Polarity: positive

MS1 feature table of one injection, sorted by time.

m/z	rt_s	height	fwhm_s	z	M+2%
433.105	238	1.1e2	3	-	-
811.134	238	1.1e2	3	-	-
411.081	238	9.9e1	3	-	-
386.112	238	6.2e1	3	-	-
432.176	238	6.1e1	3	-	-
1197.254	238	3.9e1	3	-	-
612.159	238	3.3e1	4	-	-
425.081	239	1.0e2	3	-	-
224.066	239	7.1e1	3	-	-
781.177	239	4.7e1	4	-	-
175.038	239	3.5e1	3	-	-
538.185	240	5.1e1	4	-	-
440.100	240	1.0e2	2	-	-
387.193	240	9.8e1	3	-	-
225.147	240	6.9e1	2	-	-
843.319	240	6.5e1	3	1	-
1257.347	240	4.9e1	3	-	-
163.107	241	3.5e1	4	-	-
373.121	242	4.0e1	4	-	-
355.114	242	4.7e1	3	-	-
291.169	243	3.2e1	3	-	-
787.227	244	6.8e1	4	-	-
102.012	247	4.9e1	61	-	-
111.982	247	4.1e1	26	-	-
595.162	248	4.3e1	5	-	-
339.106	249	3.3e1	5	-	-
186.953	250	7.4e1	7	-	-
354.114	250	6.2e1	2	-	-
154.988	250	3.5e1	7	-	-
207.062	250	5.0e1	3	-	-
193.048	252	8.8e1	3	-	-
325.050	252	5.6e1	3	-	-
484.183	252	3.9e1	3	-	-
231.044	256	6.1e1	5	-	-
376.043	256	4.2e1	4	-	-
417.063	256	6.7e1	3	-	-
127.036	256	5.6e1	3	-	-
698.165	256	3.7e1	2	-	-
345.111	256	3.6e1	4	-	-
340.155	257	1.0e2	3	-	-
162.054	257	3.5e1	3	-	-
449.098	258	9.9e1	4	-	-
186.956	258	7.1e1	39	-	-
237.188	260	7.2e1	4	-	-
154.984	260	3.4e1	6	-	-
741.206	261	6.7e1	5	-	-
742.222	261	3.2e1	4	-	-
219.099	266	5.6e1	3	-	-
512.197	266	4.9e1	3	-	-
240.066	267	1.1e2	3	-	-
118.031	267	9.7e1	4	-	-
402.114	267	9.0e1	4	-	-
455.027	267	8.4e1	3	-	-
452.030	267	7.1e1	6	-	-
536.991	267	3.3e1	4	-	-
799.327	268	1.2e2	3	1	-
205.041	268	7.6e1	4	-	-
558.183	268	4.6e1	3	-	-
877.169	268	3.7e1	4	-	-
532.993	268	3.4e1	3	-	-
219.055	268	3.4e1	4	-	-
130.063	268	1.3e2	4	-	-
321.101	268	1.1e2	3	1	-
421.009	268	8.4e1	3	-	-
206.047	268	7.7e1	2	-	-
161.075	268	5.1e1	6	-	-
225.144	273	1.0e2	4	-	-
440.105	273	1.0e2	4	-	-
189.123	273	4.2e1	4	-	-
826.292	273	3.9e1	3	-	-
183.136	273	3.2e1	3	-	-
321.101	273	1.0e2	4	-	-
165.125	273	5.2e1	4	-	-
149.952	274	3.2e1	20	-	-
632.074	277	1.0e2	4	-	-
528.052	277	9.0e1	4	-	-
154.987	278	3.2e1	5	-	-
503.184	280	1.0e2	4	-	-
540.235	281	7.2e1	3	-	-
219.096	282	1.1e2	5	-	-
374.135	284	8.4e1	3	-	-
237.109	284	5.4e1	3	-	-
397.156	286	3.7e1	6	-	-
450.189	287	6.4e1	3	-	-
355.111	287	5.6e1	3	-	-
155.070	288	3.5e1	4	-	-
436.172	288	9.6e1	4	-	-
325.100	288	4.4e1	4	-	-
464.207	289	3.5e1	5	-	-
186.954	290	6.6e1	7	-	-
102.015	291	4.3e1	5	-	-
527.168	292	1.2e2	3	-	-
1414.233	293	1.2e2	4	-	-
1059.140	293	9.7e1	3	-	-
619.065	293	8.8e1	4	-	-
512.201	293	7.8e1	4	-	-
412.006	293	7.1e1	5	-	-
326.060	293	5.4e1	5	-	-
743.081	293	5.3e1	3	-	-
1087.152	293	4.2e1	3	-	-
